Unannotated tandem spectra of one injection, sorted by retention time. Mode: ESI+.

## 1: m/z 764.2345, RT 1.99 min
85.0285 : 47,
110.0600 : 34,
138.0549 : 43,
166.0499 : 899,
167.0533 : 74,
194.0448 : 999,
195.0483 : 102,
212.0553 : 674,
213.0588 : 71

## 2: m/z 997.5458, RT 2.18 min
98.0973 : 36,
119.0504 : 35,
155.1183 : 82,
229.2057 : 49,
251.0744 : 52,
265.0851 : 138,
450.2466 : 39,
464.2569 : 59,
493.1807 : 36,
493.2809 : 999,
494.2837 : 339,
495.2960 : 33,
505.2816 : 111,
506.2943 : 36

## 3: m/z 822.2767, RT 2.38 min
137.0471 : 36,
153.0546 : 71,
166.0499 : 352,
167.0535 : 30,
181.0369 : 132,
194.0449 : 107,
196.0605 : 999,
197.0638 : 107,
224.0555 : 385,
225.0620 : 104,
226.0711 : 71,
256.0814 : 254,
257.0847 : 34,
447.3473 : 32

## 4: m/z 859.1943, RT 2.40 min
84.9598 : 353,
98.9764 : 244,
116.9872 : 200,
128.9859 : 227,
161.0125 : 206,
162.9918 : 225,
219.0177 : 999,
237.0281 : 899,
247.0124 : 737,
265.0229 : 683,
268.0122 : 290,
294.0281 : 324,
304.0123 : 266,
441.0584 : 519

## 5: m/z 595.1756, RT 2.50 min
85.0292 : 40,
121.0296 : 105,
127.0403 : 37,
151.0391 : 156,
177.0564 : 82,
209.0811 : 145,
227.0846 : 39,
242.0844 : 38,
255.0785 : 43,
256.0875 : 198,
287.1022 : 999,
288.1049 : 183,
535.1564 : 297,
536.1691 : 104

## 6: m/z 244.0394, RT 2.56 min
86.0967 : 91,
179.9968 : 240,
198.0075 : 999,
199.0109 : 80,
216.0182 : 156,
221.0269 : 35

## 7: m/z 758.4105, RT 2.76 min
120.0822 : 57,
184.0734 : 317,
199.1077 : 394,
217.1340 : 362,
227.1028 : 629,
228.1089 : 64,
229.1186 : 147,
245.1304 : 172,
247.1329 : 62,
268.1656 : 84,
344.1818 : 999,
345.1844 : 169,
588.3041 : 279,
589.3049 : 119

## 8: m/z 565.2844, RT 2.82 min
166.0502 : 87,
331.2090 : 493,
332.2122 : 85,
403.2306 : 999,
404.2338 : 223,
565.2839 : 241

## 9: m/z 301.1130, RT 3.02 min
84.9604 : 118,
90.9776 : 89,
133.0656 : 83,
137.0613 : 85,
153.0193 : 77,
161.0600 : 999,
162.0647 : 72,
198.0329 : 63,
237.9113 : 96,
241.1002 : 292,
242.1044 : 66,
269.0957 : 322,
274.1104 : 93,
301.1137 : 439

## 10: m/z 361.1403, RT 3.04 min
190.0890 : 41,
214.0499 : 227,
215.0564 : 43,
241.0975 : 123,
242.1067 : 49,
269.0923 : 135,
270.1018 : 50,
273.1235 : 89,
274.1115 : 75,
288.0861 : 147,
301.0858 : 53,
301.1180 : 999,
302.1212 : 253

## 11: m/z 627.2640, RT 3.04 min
86.9941 : 25,
91.9947 : 24,
121.0296 : 53,
140.0697 : 47,
177.0567 : 35,
273.1714 : 129,
305.2122 : 26,
345.1956 : 143,
358.9540 : 25,
359.8209 : 30,
409.4711 : 26,
465.1751 : 31,
490.8263 : 32,
627.2623 : 999

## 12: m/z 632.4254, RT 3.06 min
115.0758 : 44,
117.0910 : 999,
118.0954 : 45,
140.0703 : 204,
175.1332 : 639,
233.1788 : 211,
251.1889 : 60,
425.3106 : 374,
447.3593 : 46

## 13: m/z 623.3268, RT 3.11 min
389.2512 : 587,
390.2544 : 125,
461.2724 : 999,
462.2755 : 253,
463.2852 : 39,
551.3044 : 122,
552.3190 : 41,
623.3253 : 475

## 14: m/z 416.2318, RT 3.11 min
85.0290 : 46,
95.0862 : 47,
133.1030 : 148,
173.1345 : 43,
191.1431 : 999,
192.1491 : 156,
219.1409 : 32,
237.1513 : 30,
363.1483 : 35

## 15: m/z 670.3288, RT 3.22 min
84.0811 : 317,
119.0505 : 196,
120.0577 : 69,
149.0615 : 116,
153.1043 : 270,
177.0570 : 119,
184.1450 : 246,
209.0838 : 165,
265.0858 : 999,
266.0901 : 249,
448.2234 : 335,
462.2468 : 169,
503.2756 : 190,
670.3251 : 559

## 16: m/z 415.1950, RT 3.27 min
133.1013 : 999,
134.1056 : 44,
345.1928 : 33,
415.1949 : 560

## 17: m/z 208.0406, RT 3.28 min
84.9599 : 999,
102.9703 : 226,
120.9809 : 88,
125.9864 : 160,
143.9970 : 459,
149.0599 : 74,
162.0073 : 45,
166.0500 : 234,
167.0536 : 33

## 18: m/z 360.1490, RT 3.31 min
151.1138 : 91,
153.0928 : 38,
155.0726 : 86,
179.1086 : 31,
181.0882 : 64,
183.0654 : 999,
184.0692 : 116,
224.9431 : 64,
239.1063 : 47,
239.1280 : 793,
240.1313 : 128,
360.1474 : 160

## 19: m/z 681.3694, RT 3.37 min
230.1169 : 98,
447.2938 : 522,
448.2966 : 132,
519.3138 : 791,
520.3184 : 306,
521.3262 : 30,
609.3469 : 276,
610.3558 : 130,
681.3677 : 999

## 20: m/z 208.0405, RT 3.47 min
84.9599 : 999,
102.9703 : 201,
120.9809 : 84,
125.9863 : 154,
143.9970 : 386,
149.0600 : 64,
162.0077 : 39,
166.0501 : 181,
167.0535 : 32,
177.0548 : 74

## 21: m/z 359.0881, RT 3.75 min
110.0611 : 35,
138.0548 : 37,
166.0500 : 999,
167.0536 : 96,
194.0449 : 143,
221.0592 : 42

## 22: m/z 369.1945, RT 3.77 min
124.0871 : 999,
147.0458 : 155,
194.0912 : 34,
206.2358 : 31,
229.0759 : 37,
247.1673 : 32,
269.1109 : 150,
287.1189 : 47,
328.2935 : 37,
333.1784 : 75,
351.1901 : 140,
369.1951 : 370

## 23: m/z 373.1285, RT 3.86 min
90.9774 : 31,
119.0506 : 109,
147.0441 : 999,
148.0490 : 101,
166.0517 : 81,
177.0564 : 103,
194.0467 : 60,
209.0814 : 140

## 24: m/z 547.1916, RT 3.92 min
107.0498 : 48,
119.0508 : 121,
147.0442 : 999,
148.0495 : 100,
167.0720 : 48,
184.0747 : 43,
229.0893 : 32,
231.1040 : 43,
336.1045 : 30,
352.0572 : 76,
368.1310 : 55,
383.1485 : 378,
384.1546 : 72,
503.2682 : 32

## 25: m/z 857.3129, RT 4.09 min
119.0505 : 34,
147.0441 : 999,
148.0493 : 103,
271.0998 : 73,
283.0179 : 226,
323.0956 : 45

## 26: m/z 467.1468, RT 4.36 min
147.0458 : 929,
202.1094 : 999,
242.7627 : 724,
259.3037 : 880,
262.1058 : 767,
278.8553 : 739,
311.2941 : 972,
442.0666 : 849

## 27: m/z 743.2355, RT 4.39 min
107.0504 : 85,
119.0491 : 140,
147.0442 : 999,
148.0495 : 80,
167.0704 : 382,
181.0497 : 312,
201.0545 : 88,
205.0896 : 59,
233.0817 : 142,
261.0762 : 92,
387.1439 : 243,
415.1391 : 234,
416.1408 : 74,
601.5253 : 64

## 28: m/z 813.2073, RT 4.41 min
147.0446 : 314,
184.0737 : 293,
187.0782 : 271,
239.0270 : 185,
257.0366 : 72,
387.0800 : 49,
390.0842 : 45,
425.1365 : 777,
426.1400 : 999,
427.1366 : 823,
428.1479 : 154,
662.9160 : 44,
767.2101 : 77,
768.2126 : 48

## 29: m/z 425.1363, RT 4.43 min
90.9766 : 34,
107.0499 : 6,
119.0500 : 8,
147.0441 : 76,
167.0707 : 31,
168.0750 : 7,
220.9380 : 21,
232.9319 : 23,
239.0228 : 34,
250.9425 : 21,
257.0359 : 15,
288.9261 : 8,
409.1680 : 7,
425.1364 : 999

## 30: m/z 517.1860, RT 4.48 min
95.0864 : 32,
119.0506 : 124,
137.0613 : 98,
147.0442 : 999,
148.0492 : 134,
229.0886 : 50,
321.1169 : 34,
346.4140 : 33,
353.1385 : 293,
354.1467 : 47

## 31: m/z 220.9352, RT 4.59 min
90.9767 : 999,
91.0551 : 137,
111.9695 : 55,
119.0493 : 384,
135.0458 : 98,
157.9759 : 50,
163.0392 : 284,
163.0776 : 151,
178.1253 : 354,
180.0676 : 44

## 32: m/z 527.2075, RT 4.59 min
84.0454 : 101,
112.0406 : 149,
130.0500 : 999,
140.0698 : 69,
197.0631 : 256,
205.0711 : 125,
223.0817 : 45,
253.1300 : 206,
261.1306 : 219,
287.0379 : 152,
324.8982 : 45,
350.1062 : 327,
397.0759 : 44,
447.3537 : 39

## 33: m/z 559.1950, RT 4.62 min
89.0603 : 46,
105.0711 : 135,
107.0504 : 132,
133.0664 : 135,
149.0611 : 44,
161.0598 : 999,
162.0649 : 54,
191.0709 : 171,
193.0861 : 696,
194.0917 : 54,
215.0701 : 55,
288.9252 : 35,
395.1545 : 158,
447.3520 : 38

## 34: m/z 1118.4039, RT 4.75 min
119.0494 : 109,
147.0441 : 999,
148.0493 : 94,
167.0706 : 99,
181.0518 : 63,
245.0582 : 47,
245.0807 : 800,
246.0845 : 129,
339.1291 : 57,
367.1177 : 85,
399.1443 : 173,
400.1539 : 55,
417.1547 : 88,
563.1917 : 82

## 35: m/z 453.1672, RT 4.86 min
81.0704 : 7,
95.0865 : 14,
119.0871 : 13,
121.1023 : 6,
123.1179 : 6,
145.1025 : 8,
159.1187 : 13,
187.1497 : 7,
189.1659 : 8,
201.1667 : 13,
205.1617 : 14,
407.3378 : 7,
413.2747 : 16,
453.1672 : 999

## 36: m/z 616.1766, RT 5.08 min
89.0606 : 25,
133.0869 : 22,
498.1500 : 127,
499.1531 : 52,
557.1632 : 503,
558.1668 : 259,
559.1791 : 26,
616.1771 : 999

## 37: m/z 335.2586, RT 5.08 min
79.0544 : 274,
81.0701 : 724,
83.0858 : 122,
93.0699 : 406,
95.0855 : 749,
105.0699 : 146,
107.0856 : 235,
109.1013 : 407,
119.0855 : 185,
121.1012 : 250,
123.1169 : 153,
133.1012 : 144,
135.1167 : 216,
335.2634 : 999

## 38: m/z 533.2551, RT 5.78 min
143.0161 : 55,
177.0547 : 68,
213.0758 : 110,
486.2010 : 30,
487.2551 : 37,
500.2198 : 96,
501.2247 : 49,
505.2632 : 41,
514.2380 : 27,
515.1702 : 25,
515.2441 : 711,
516.2468 : 324,
517.2512 : 41,
533.2547 : 999

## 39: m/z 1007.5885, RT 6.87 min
87.0450 : 40,
89.0603 : 50,
95.0860 : 39,
102.0684 : 34,
117.0921 : 31,
347.0986 : 44,
405.1432 : 42,
521.3167 : 83,
659.3752 : 105,
683.3607 : 181,
684.3781 : 101,
939.6019 : 999,
940.6044 : 618,
941.6049 : 161

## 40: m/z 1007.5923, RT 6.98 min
85.0292 : 64,
87.0452 : 48,
93.0708 : 51,
95.0865 : 49,
117.0922 : 53,
133.0870 : 56,
447.3571 : 58,
659.3710 : 77,
683.3753 : 247,
684.3732 : 60,
762.7613 : 55,
939.5993 : 999,
940.6072 : 754,
963.4162 : 48

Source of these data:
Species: Zea mays
Acquired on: Q-Exactive
Preparation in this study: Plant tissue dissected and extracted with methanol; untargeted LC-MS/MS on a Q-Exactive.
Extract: methanol
Material: corn plant tissue
Treatment: untreated control
Dataset: Corn-Bacillus Interaction V
Tags: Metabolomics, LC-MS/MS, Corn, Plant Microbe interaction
